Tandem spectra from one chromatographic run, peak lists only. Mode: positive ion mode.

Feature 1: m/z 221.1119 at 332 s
105.035   529, 141.065   185, 163.038   130, 188.126   158, 221.115   1000

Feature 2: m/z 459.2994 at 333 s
183.118   101, 187.146   352, 201.160   167, 299.207   118, 377.285   142,
379.257   101, 395.294   520, 396.293   232, 441.297   1000, 442.301   244

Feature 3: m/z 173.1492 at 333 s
112.077   106, 113.056   109, 131.928   165, 132.011   55, 149.938   242,
173.151   1000

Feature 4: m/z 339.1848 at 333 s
109.062   41, 133.139   41, 195.118   46, 229.112   43, 299.161   39,
303.242   40, 321.183   871, 322.142   47, 322.183   78, 339.189   1000

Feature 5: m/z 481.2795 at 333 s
117.095   720, 163.116   554, 191.108   560, 193.052   1000, 201.177   900,
219.108   460, 336.141   607, 362.329   473, 446.149   840, 447.214   493

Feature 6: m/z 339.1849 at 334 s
149.133   91, 230.196   78, 277.215   93, 303.194   194, 305.219   79,
321.140   76, 321.182   1000, 321.242   90, 322.186   120, 337.113   67

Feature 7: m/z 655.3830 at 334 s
217.008   103, 321.182   567, 322.184   97, 337.178   84, 339.197   1000,
339.290   83, 340.193   259, 362.171   88, 622.458   85, 655.389   196

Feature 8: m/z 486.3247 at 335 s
89.058   216, 114.093   191, 177.106   290, 301.209   212, 351.702   195,
360.164   221, 441.330   511, 467.352   198, 468.357   271, 484.383   1000

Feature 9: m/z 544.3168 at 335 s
228.122   1000, 229.116   146, 283.132   175, 325.157   207, 427.240   151,
498.306   144, 498.500   169, 508.004   180, 530.558   224, 541.342   151

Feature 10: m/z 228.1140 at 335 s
95.092   1000, 141.068   930, 164.914   257, 186.981   614, 191.181   733,
193.197   663, 199.144   228

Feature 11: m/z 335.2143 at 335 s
159.116   491, 201.164   476, 213.162   731, 243.208   366, 259.167   1000,
260.171   470, 271.204   623, 289.216   424, 299.202   382, 317.211   736

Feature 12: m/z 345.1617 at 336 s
235.147   435, 253.160   723, 255.169   403, 257.118   478, 267.232   391,
271.109   443, 284.137   391, 299.163   395, 311.167   395, 327.161   1000

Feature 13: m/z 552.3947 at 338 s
234.166   235, 298.345   239, 327.202   287, 347.716   221, 358.293   447,
402.319   1000, 403.320   249, 508.388   287, 508.974   233, 550.629   668

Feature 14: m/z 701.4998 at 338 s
183.171   160, 402.318   582, 403.317   230, 446.342   239, 490.373   275,
534.395   230, 574.397   171, 684.487   1000, 685.495   544, 699.409   207

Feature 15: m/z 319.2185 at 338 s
151.112   517, 257.231   430, 271.202   321, 273.221   1000, 301.215   732,
301.251   489, 302.216   355, 303.191   539, 317.209   586, 317.699   416

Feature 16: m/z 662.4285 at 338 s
89.063   477, 221.134   589, 317.213   447, 335.243   421, 341.184   457,
357.200   731, 361.230   518, 530.363   447, 605.340   427, 660.493   1000

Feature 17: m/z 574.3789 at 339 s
133.087   476, 175.100   371, 202.038   671, 283.167   457, 295.205   509,
314.272   419, 315.179   552, 550.781   400, 552.974   581, 572.434   1000

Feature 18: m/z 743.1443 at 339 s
193.047   1000, 205.107   274, 293.209   263, 369.175   258, 386.094   236,
577.147   239, 638.696   287, 710.551   266, 728.517   225, 740.448   230

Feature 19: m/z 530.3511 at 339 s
102.066   578, 130.101   486, 163.074   454, 179.081   589, 315.156   524,
428.339   757, 501.249   454, 511.384   529, 528.413   1000, 528.769   529

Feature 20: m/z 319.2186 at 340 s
109.098   430, 204.151   502, 221.119   348, 244.215   348, 255.211   366,
272.877   344, 273.219   1000, 274.237   362, 274.269   445, 301.221   760

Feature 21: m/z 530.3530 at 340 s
153.055   776, 228.120   1000, 270.201   494, 276.194   563, 385.226   488,
399.183   483, 457.282   592, 492.215   517, 528.325   730, 528.417   747

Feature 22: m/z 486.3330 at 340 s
133.087   280, 135.119   90, 228.119   119, 283.193   93, 295.205   125,
323.203   126, 355.219   96, 437.152   89, 467.353   215, 486.338   1000

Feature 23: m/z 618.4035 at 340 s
175.136   557, 177.112   690, 178.124   586, 248.917   575, 305.157   891,
433.117   782, 614.672   684, 615.875   833, 616.407   603, 616.449   1000

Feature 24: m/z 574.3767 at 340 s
76.037   640, 101.098   823, 208.093   640, 261.136   1000, 261.200   619,
316.190   653, 386.061   619, 419.038   599, 472.423   619, 564.852   674

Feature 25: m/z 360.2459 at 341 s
187.108   153, 255.242   275, 256.224   1000, 303.247   280, 315.195   681,
315.294   172, 318.301   172, 325.233   159, 338.207   297, 347.181   227

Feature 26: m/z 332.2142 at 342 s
171.077   64, 173.097   37, 187.110   295, 188.112   31, 227.140   50,
251.182   36, 269.191   43, 315.195   1000, 316.199   216, 317.200   74

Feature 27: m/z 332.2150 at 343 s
187.111   557, 195.114   348, 209.137   432, 213.113   386, 231.140   909,
257.139   330, 285.137   360, 314.997   383, 315.195   1000, 316.199   500

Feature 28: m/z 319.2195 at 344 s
83.046   268, 177.043   265, 191.137   489, 203.134   279, 255.215   437,
257.186   404, 273.217   1000, 275.191   333, 303.236   620, 317.219   590

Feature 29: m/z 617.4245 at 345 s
133.084   35, 297.202   1000, 298.204   188, 338.231   37, 340.191   33,
341.207   236, 342.210   54, 343.188   89, 343.223   193

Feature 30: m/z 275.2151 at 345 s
85.100   40, 95.084   79, 97.099   26, 109.101   79, 165.160   26,
183.174   808, 184.177   107, 201.184   114, 257.211   1000, 258.215   177

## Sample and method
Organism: Homo sapiens
MS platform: maXis
Preparation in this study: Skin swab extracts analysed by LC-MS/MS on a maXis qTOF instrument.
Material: skin swab extract
Data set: skin swabs
